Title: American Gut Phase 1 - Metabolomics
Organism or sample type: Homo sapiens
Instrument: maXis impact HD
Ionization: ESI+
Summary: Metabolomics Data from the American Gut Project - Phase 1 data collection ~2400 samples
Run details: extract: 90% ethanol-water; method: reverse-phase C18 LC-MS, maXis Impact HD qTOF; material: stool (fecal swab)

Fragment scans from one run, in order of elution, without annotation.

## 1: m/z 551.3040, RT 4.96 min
{86.097, 7}; {90.061, 5}; {119.087, 5}; {131.084, 5}; {145.100, 8}; {149.101, 9}; {173.133, 7}; {175.157, 5}; {189.164, 11}; {235.154, 6}; {253.947, 6}; {254.213, 6}; {291.199, 5}; {317.212, 6}; {407.345, 10}; {431.198, 5}; {460.978, 5}; {471.347, 7}; {472.346, 5}; {493.235, 7}; {505.305, 6}; {551.303, 100}

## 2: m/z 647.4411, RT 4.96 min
{89.059, 8}; {133.085, 7}; {171.138, 100}; {172.141, 10}; {629.408, 14}; {630.413, 5}; {647.440, 19}

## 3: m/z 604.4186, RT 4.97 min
{89.060, 5}; {133.087, 6}; {171.138, 100}; {172.142, 9}; {585.386, 13}; {602.411, 48}; {604.420, 4}

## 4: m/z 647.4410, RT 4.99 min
{89.060, 4}; {133.086, 10}; {171.138, 100}; {172.140, 11}; {177.112, 4}; {629.411, 12}; {630.419, 4}; {647.438, 16}

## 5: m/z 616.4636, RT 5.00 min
{117.090, 23}; {133.085, 21}; {171.137, 88}; {172.140, 15}; {175.132, 42}; {182.971, 10}; {227.925, 12}; {233.177, 17}; {245.939, 24}; {247.932, 13}; {265.944, 11}; {291.219, 21}; {321.144, 10}; {349.958, 10}; {415.977, 12}; {477.983, 17}; {540.003, 26}; {599.369, 10}; {599.432, 21}; {600.366, 10}; {600.440, 16}; {616.466, 100}

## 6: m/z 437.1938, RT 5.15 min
{85.080, 4}; {93.065, 3}; {191.181, 4}; {202.043, 3}; {203.171, 3}; {241.997, 3}; {277.000, 4}; {333.246, 5}; {355.128, 5}; {373.129, 4}; {376.224, 3}; {391.147, 4}; {392.145, 11}; {408.452, 3}; {412.135, 5}; {414.167, 7}; {415.171, 3}; {430.134, 7}; {432.110, 4}; {432.143, 5}; {435.268, 8}; {437.196, 100}

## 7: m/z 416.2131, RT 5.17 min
{107.085, 4}; {119.085, 100}; {120.089, 14}; {135.080, 22}; {161.133, 6}; {391.150, 3}; {414.167, 4}

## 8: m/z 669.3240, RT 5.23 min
{91.049, 16}; {92.059, 13}; {199.125, 9}; {205.157, 12}; {273.307, 10}; {321.157, 11}; {335.137, 9}; {335.160, 9}; {343.138, 31}; {357.146, 100}; {383.227, 10}; {387.150, 9}; {391.114, 11}; {451.200, 16}; {472.147, 10}; {489.341, 22}; {571.357, 15}; {650.195, 9}; {652.841, 9}; {666.373, 10}; {666.977, 9}; {669.314, 19}

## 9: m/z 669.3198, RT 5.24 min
{89.058, 10}; {145.059, 8}; {161.090, 7}; {201.077, 6}; {343.123, 11}; {352.732, 6}; {356.857, 8}; {357.146, 100}; {358.154, 37}; {359.132, 8}; {395.269, 8}; {413.213, 7}; {489.348, 8}; {490.339, 9}; {529.306, 8}; {543.347, 6}; {571.348, 12}; {589.349, 6}; {604.075, 7}; {623.005, 6}; {649.349, 7}; {649.406, 7}

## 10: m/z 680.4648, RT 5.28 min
{89.064, 4}; {99.078, 4}; {117.095, 4}; {148.122, 5}; {161.136, 5}; {186.025, 4}; {223.040, 4}; {283.177, 4}; {321.254, 3}; {325.197, 8}; {326.078, 4}; {335.168, 24}; {336.171, 5}; {357.151, 7}; {405.161, 5}; {408.663, 4}; {479.100, 6}; {479.202, 4}; {623.026, 4}; {645.902, 4}; {677.286, 5}; {680.466, 100}

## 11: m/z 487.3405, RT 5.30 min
{114.108, 38}; {133.105, 51}; {135.079, 77}; {157.100, 59}; {173.131, 66}; {175.148, 76}; {179.145, 50}; {187.150, 100}; {215.182, 68}; {216.151, 64}; {217.155, 80}; {227.198, 55}; {237.144, 40}; {247.175, 45}; {251.165, 42}; {422.330, 38}; {423.328, 51}; {424.176, 46}; {442.152, 39}; {442.190, 39}; {444.145, 84}; {484.255, 43}

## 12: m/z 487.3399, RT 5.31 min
{131.085, 8}; {147.116, 8}; {159.120, 9}; {171.127, 6}; {187.147, 11}; {191.179, 6}; {199.022, 7}; {227.199, 6}; {237.153, 13}; {337.161, 6}; {353.231, 8}; {405.152, 5}; {413.251, 12}; {421.125, 10}; {428.177, 6}; {431.354, 5}; {469.325, 5}; {470.247, 5}; {484.341, 7}; {485.279, 6}; {485.321, 8}; {487.333, 100}

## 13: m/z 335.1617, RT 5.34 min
{91.050, 13}; {95.083, 7}; {103.075, 8}; {116.984, 11}; {145.101, 6}; {162.057, 8}; {171.117, 9}; {201.166, 12}; {207.153, 8}; {227.197, 6}; {233.222, 9}; {289.987, 9}; {313.198, 6}; {314.661, 11}; {316.265, 8}; {317.244, 5}; {319.282, 8}; {324.376, 8}; {329.137, 8}; {333.266, 7}; {335.164, 100}

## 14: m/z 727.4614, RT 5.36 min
{133.087, 7}; {229.152, 7}; {233.075, 8}; {247.065, 7}; {357.280, 9}; {377.297, 8}; {411.497, 7}; {413.266, 62}; {414.267, 16}; {415.280, 100}; {416.290, 19}; {433.287, 20}; {487.299, 9}; {545.257, 9}; {607.307, 11}; {665.322, 7}; {667.299, 7}; {671.234, 9}; {719.285, 7}; {724.331, 10}; {725.052, 7}; {725.344, 13}

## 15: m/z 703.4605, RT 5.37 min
{125.098, 9}; {173.135, 8}; {184.074, 11}; {213.161, 8}; {227.177, 12}; {236.185, 8}; {245.189, 9}; {269.214, 11}; {319.245, 8}; {337.247, 29}; {355.261, 100}; {356.268, 45}; {357.278, 81}; {358.152, 8}; {358.280, 29}; {373.271, 62}; {374.278, 15}; {405.165, 11}; {423.176, 8}; {547.252, 8}; {651.130, 7}; {699.326, 8}

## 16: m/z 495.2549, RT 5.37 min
{119.083, 17}; {131.086, 14}; {159.113, 15}; {171.136, 12}; {175.148, 30}; {176.150, 10}; {231.170, 9}; {236.179, 10}; {295.191, 12}; {295.225, 10}; {315.188, 9}; {375.219, 18}; {405.164, 25}; {415.247, 14}; {435.229, 16}; {436.240, 24}; {437.245, 14}; {442.197, 12}; {473.167, 11}; {476.094, 9}; {493.236, 21}; {495.261, 100}

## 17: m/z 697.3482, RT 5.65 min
{89.063, 14}; {127.068, 7}; {133.084, 21}; {199.171, 18}; {205.185, 10}; {221.140, 19}; {317.282, 8}; {331.242, 9}; {349.175, 9}; {350.190, 7}; {353.216, 9}; {371.126, 10}; {371.165, 100}; {372.163, 23}; {389.178, 9}; {397.247, 7}; {441.264, 10}; {638.356, 10}; {657.363, 8}; {693.406, 11}; {694.406, 13}; {695.405, 18}

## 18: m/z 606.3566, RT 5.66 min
{89.061, 35}; {135.117, 16}; {151.074, 19}; {155.104, 22}; {190.081, 30}; {193.051, 32}; {199.172, 26}; {207.066, 26}; {239.098, 20}; {239.147, 14}; {283.053, 15}; {308.221, 16}; {312.236, 15}; {371.137, 15}; {372.178, 17}; {467.329, 17}; {493.272, 28}; {515.249, 21}; {529.324, 16}; {567.301, 15}; {579.498, 15}; {606.359, 100}

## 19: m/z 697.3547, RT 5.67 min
{131.058, 8}; {132.091, 6}; {169.082, 8}; {177.114, 7}; {188.101, 9}; {197.134, 9}; {199.169, 18}; {316.700, 8}; {371.165, 100}; {372.158, 18}; {373.155, 7}; {389.168, 8}; {487.314, 8}; {543.668, 6}; {551.848, 7}; {565.652, 7}; {635.394, 9}; {665.959, 7}; {689.417, 7}; {693.409, 10}; {694.406, 8}; {697.350, 9}

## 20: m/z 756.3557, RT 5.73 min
{75.021, 29}; {119.086, 33}; {133.088, 37}; {197.132, 40}; {213.158, 27}; {234.961, 26}; {243.152, 38}; {439.192, 25}; {453.254, 29}; {635.313, 52}; {693.348, 23}; {695.319, 34}; {696.308, 31}; {697.333, 29}; {713.408, 23}; {731.330, 29}; {731.368, 24}; {751.742, 23}; {753.361, 100}; {753.956, 24}; {754.375, 51}; {756.351, 78}

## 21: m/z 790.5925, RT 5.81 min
{94.857, 17}; {117.089, 34}; {135.013, 17}; {139.109, 17}; {175.093, 23}; {178.111, 30}; {327.168, 18}; {367.246, 17}; {371.161, 18}; {385.152, 17}; {385.184, 28}; {389.146, 18}; {401.172, 17}; {419.177, 38}; {435.194, 18}; {453.305, 17}; {693.469, 27}; {694.503, 22}; {702.223, 18}; {774.555, 21}; {788.385, 18}; {790.598, 100}

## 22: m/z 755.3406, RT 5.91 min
{131.066, 7}; {171.120, 7}; {253.196, 23}; {254.198, 6}; {271.195, 6}; {313.213, 7}; {335.317, 6}; {337.194, 5}; {385.299, 5}; {499.271, 5}; {513.297, 5}; {517.275, 5}; {575.307, 6}; {606.393, 5}; {635.303, 19}; {693.336, 7}; {695.323, 21}; {696.321, 5}; {751.391, 6}; {753.376, 28}; {753.492, 12}; {755.343, 100}

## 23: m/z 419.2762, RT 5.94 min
{107.086, 4}; {115.051, 6}; {121.097, 4}; {160.117, 4}; {170.957, 5}; {174.847, 4}; {177.163, 6}; {213.186, 5}; {255.089, 4}; {258.219, 4}; {258.993, 3}; {277.003, 7}; {302.263, 4}; {321.194, 6}; {328.650, 4}; {335.175, 4}; {391.223, 3}; {415.183, 3}; {416.285, 4}; {417.224, 4}; {417.258, 8}; {419.275, 100}

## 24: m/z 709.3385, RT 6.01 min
{89.058, 23}; {130.083, 9}; {131.083, 14}; {147.113, 14}; {155.073, 11}; {175.147, 12}; {177.079, 9}; {177.119, 11}; {329.259, 12}; {366.203, 11}; {371.166, 11}; {385.177, 17}; {409.235, 12}; {529.281, 13}; {589.286, 15}; {649.322, 35}; {650.329, 10}; {657.396, 11}; {702.974, 10}; {706.433, 9}; {707.448, 13}; {709.347, 100}

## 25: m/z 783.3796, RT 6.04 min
{133.087, 25}; {177.096, 15}; {240.188, 11}; {310.189, 12}; {472.200, 12}; {483.272, 13}; {550.753, 13}; {587.440, 12}; {590.020, 13}; {603.311, 30}; {661.363, 18}; {663.357, 20}; {723.354, 25}; {723.439, 13}; {724.355, 16}; {725.376, 12}; {770.952, 12}; {779.387, 30}; {780.450, 14}; {781.405, 97}; {781.508, 14}; {783.381, 100}

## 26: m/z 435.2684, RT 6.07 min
{107.056, 9}; {107.087, 11}; {127.019, 9}; {133.105, 11}; {136.053, 9}; {163.144, 9}; {177.158, 16}; {195.060, 13}; {227.210, 9}; {228.063, 9}; {266.146, 14}; {306.184, 16}; {307.163, 10}; {308.158, 11}; {315.219, 10}; {347.187, 100}; {348.182, 23}; {357.238, 29}; {417.272, 9}; {418.842, 13}; {433.184, 12}; {435.269, 60}

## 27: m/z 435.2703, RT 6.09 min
{81.030, 8}; {89.051, 7}; {91.965, 8}; {121.094, 7}; {177.159, 8}; {182.053, 11}; {188.964, 7}; {195.061, 12}; {217.194, 10}; {245.153, 8}; {295.154, 10}; {307.152, 10}; {317.203, 9}; {317.246, 10}; {347.182, 100}; {348.186, 13}; {357.230, 10}; {377.234, 10}; {417.265, 17}; {418.271, 14}; {427.793, 9}; {435.268, 59}

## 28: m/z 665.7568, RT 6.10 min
{87.042, 24}; {89.060, 100}; {113.061, 15}; {131.072, 19}; {133.086, 71}; {177.113, 88}; {221.138, 49}; {232.123, 21}; {247.204, 36}; {291.230, 42}; {308.722, 14}; {407.200, 19}; {451.230, 15}; {495.258, 32}; {658.103, 15}; {658.432, 18}; {659.759, 20}; {660.077, 19}; {660.411, 16}; {663.772, 30}; {664.105, 27}; {665.760, 52}

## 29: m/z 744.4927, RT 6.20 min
{89.059, 11}; {133.085, 11}; {177.111, 5}; {227.200, 100}; {228.204, 16}; {247.206, 3}; {729.502, 5}; {744.493, 12}

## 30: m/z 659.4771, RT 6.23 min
{89.060, 6}; {133.086, 6}; {227.200, 100}; {228.204, 15}; {641.447, 9}; {642.450, 3}; {659.477, 17}
